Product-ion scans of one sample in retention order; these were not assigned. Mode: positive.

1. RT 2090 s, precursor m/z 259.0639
128.9873 (32), 156.9485 (16), 199.0917 (53), 202.1494 (22), 203.0973 (22), 214.1878 (24), 215.1307 (30), 225.2564 (21), 241.1610 (100), 242.1404 (34)

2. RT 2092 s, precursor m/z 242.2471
123.0000 (5), 127.9511 (9), 182.0679 (25), 182.9613 (8), 184.0895 (10), 184.9914 (6), 200.9974 (5), 224.2220 (94), 225.1259 (100), 242.2469 (8)

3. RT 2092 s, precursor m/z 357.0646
156.1745 (20), 184.2055 (49), 212.2368 (47), 266.9987 (28), 267.9989 (29), 268.9954 (89), 285.0090 (33), 286.0095 (38), 287.0063 (100), 357.0669 (68)

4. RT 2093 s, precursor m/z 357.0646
267.0292 (24), 268.1117 (18), 268.9778 (100), 271.0669 (7), 271.9859 (6), 287.1222 (21), 296.3417 (9), 297.2724 (12), 339.3604 (20), 341.1107 (8)

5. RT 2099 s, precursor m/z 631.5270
431.3364 (3), 432.3389 (8), 433.3414 (5), 476.4015 (8), 477.4037 (4), 518.3994 (13), 519.4020 (15), 544.4628 (3), 545.4658 (4), 631.5269 (100)

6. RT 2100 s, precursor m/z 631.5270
431.3731 (9), 432.3888 (24), 433.3958 (14), 476.4755 (17), 477.4521 (9), 517.5303 (18), 518.4946 (83), 519.4600 (100), 544.5434 (15), 545.5409 (16)

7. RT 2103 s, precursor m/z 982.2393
339.9811 (11), 580.2260 (4), 590.2272 (1), 608.2508 (100), 626.2931 (17), 761.3066 (1), 897.6600 (3), 951.0017 (1), 964.7809 (3), 965.5091 (3)

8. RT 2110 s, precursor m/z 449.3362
361.2685 (8), 365.0219 (7), 389.3542 (15), 390.8752 (17), 397.0643 (5), 403.6522 (7), 404.8613 (7), 407.2038 (7), 413.4709 (16), 431.3895 (100)

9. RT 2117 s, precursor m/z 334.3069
97.1023 (16), 164.9630 (24), 247.1474 (13), 274.2043 (13), 276.2969 (15), 297.7966 (10), 306.0195 (17), 316.2895 (100), 317.3352 (55), 325.6528 (30)

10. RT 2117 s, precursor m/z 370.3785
116.9678 (12), 123.1165 (2), 128.9532 (5), 192.8972 (2), 195.0358 (100), 268.9496 (8), 310.9958 (8), 329.0071 (9), 352.3571 (14), 353.0435 (4)

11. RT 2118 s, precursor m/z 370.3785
195.0311 (14), 289.0611 (6), 311.1982 (8), 323.3438 (10), 328.1962 (5), 329.0637 (50), 335.3823 (6), 352.3848 (100), 353.3925 (25), 355.0977 (67)

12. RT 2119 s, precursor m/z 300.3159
215.1817 (12), 240.2039 (27), 243.1701 (13), 257.1964 (16), 258.1467 (15), 265.2645 (15), 270.6993 (14), 282.2519 (100), 283.1906 (60), 284.3037 (12)

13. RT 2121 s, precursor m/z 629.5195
363.2740 (2), 431.3364 (21), 461.3343 (3), 475.3984 (8), 487.3987 (3), 500.4053 (1), 517.3967 (40), 543.4611 (8), 614.4985 (2), 629.5214 (100)

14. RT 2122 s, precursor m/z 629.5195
364.3085 (4), 431.3729 (24), 461.3767 (6), 475.4767 (6), 487.4553 (8), 500.4569 (1), 517.4608 (100), 543.5232 (14), 573.5197 (1), 599.6666 (2)

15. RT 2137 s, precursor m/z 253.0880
108.9260 (54), 116.9675 (28), 138.1274 (26), 168.9836 (100), 193.0027 (20), 196.1693 (87), 211.0300 (20), 229.9230 (39), 236.1994 (25), 239.9191 (29)

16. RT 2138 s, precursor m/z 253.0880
59.0860 (14), 138.0722 (8), 169.0367 (8), 193.0111 (42), 195.0099 (33), 196.1141 (19), 211.0299 (59), 217.1996 (21), 235.1140 (100), 236.1942 (13)

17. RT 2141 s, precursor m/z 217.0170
111.0642 (8), 114.0585 (9), 115.0319 (7), 155.0488 (52), 157.0313 (100), 158.0598 (7), 173.0797 (39), 175.0207 (12), 175.9040 (19), 199.0549 (96)

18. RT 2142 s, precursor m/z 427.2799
128.9738 (19), 185.0639 (12), 269.1489 (100), 287.2716 (30), 315.3273 (21), 342.9771 (10), 345.0242 (12), 367.3521 (13), 409.2604 (84), 410.3517 (23)

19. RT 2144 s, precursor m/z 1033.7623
893.6497 (51), 913.7676 (44), 932.7238 (38), 946.5670 (42), 948.6912 (100), 991.1380 (37), 991.7533 (39), 998.7094 (37), 1012.2289 (35), 1016.6484 (49)

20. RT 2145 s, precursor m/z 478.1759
121.0790 (6), 128.0656 (5), 128.9532 (21), 129.1691 (5), 179.1062 (20), 222.7597 (6), 236.1680 (6), 300.3254 (100), 405.3247 (6), 406.0502 (5)

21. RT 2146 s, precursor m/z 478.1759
297.0738 (11), 300.3501 (100), 371.1556 (50), 392.9741 (23), 418.2794 (9), 443.4562 (10), 459.4184 (49), 460.3293 (55), 461.4093 (22), 469.1768 (9)

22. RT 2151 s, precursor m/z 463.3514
375.3870 (6), 377.9822 (13), 403.4272 (21), 405.3907 (12), 417.4706 (15), 419.1380 (12), 421.4747 (10), 445.4544 (100), 446.3922 (44), 454.3213 (7)

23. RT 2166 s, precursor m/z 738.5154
124.9994 (2), 184.0730 (100), 185.0766 (27), 186.0773 (12), 738.5151 (3)

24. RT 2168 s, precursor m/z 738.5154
183.9468 (100), 184.9214 (31), 186.0208 (14), 608.4638 (3), 652.9314 (5), 654.1703 (3), 679.4221 (7), 680.2626 (4), 720.5148 (8), 721.3774 (3)

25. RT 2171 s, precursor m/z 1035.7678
415.4990 (60), 431.3501 (61), 575.4974 (61), 735.7167 (67), 950.6821 (91), 951.5361 (64), 953.5334 (85), 964.4516 (90), 975.7874 (76), 1005.8064 (100)

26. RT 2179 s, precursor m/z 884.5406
699.4694 (19), 796.8846 (28), 797.6945 (100), 799.4937 (35), 824.6094 (21), 840.2736 (27), 848.6421 (22), 866.6223 (34), 867.8267 (28), 871.6012 (18)

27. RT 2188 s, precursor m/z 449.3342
361.2400 (8), 364.9627 (6), 377.4438 (7), 389.3588 (22), 391.2218 (17), 392.4552 (8), 403.4288 (6), 413.3303 (11), 431.3637 (100), 432.3343 (21)

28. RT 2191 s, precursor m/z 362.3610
164.1681 (24), 303.1419 (19), 306.2382 (26), 307.1493 (27), 316.3797 (16), 319.1673 (23), 326.2844 (19), 342.1411 (16), 344.3420 (100), 345.2180 (83)

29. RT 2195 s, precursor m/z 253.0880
59.0736 (19), 123.1431 (11), 192.9731 (45), 194.9864 (64), 196.1468 (19), 207.1183 (16), 210.9822 (75), 217.2692 (13), 235.1611 (100), 236.2013 (19)

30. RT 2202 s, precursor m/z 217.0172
110.9823 (11), 129.0868 (5), 133.0981 (5), 143.0728 (5), 155.1024 (40), 156.9970 (100), 161.1559 (6), 173.0984 (45), 176.1502 (6), 199.0323 (70)

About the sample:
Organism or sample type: Homo sapiens
MS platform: LTQ Orbitrap Velos
Sample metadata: material: Calu-3 2B4 cells; method: lipidomics, positive mode; treatment: MERS-CoV delta16 mutant infection; time: 3 hours
Data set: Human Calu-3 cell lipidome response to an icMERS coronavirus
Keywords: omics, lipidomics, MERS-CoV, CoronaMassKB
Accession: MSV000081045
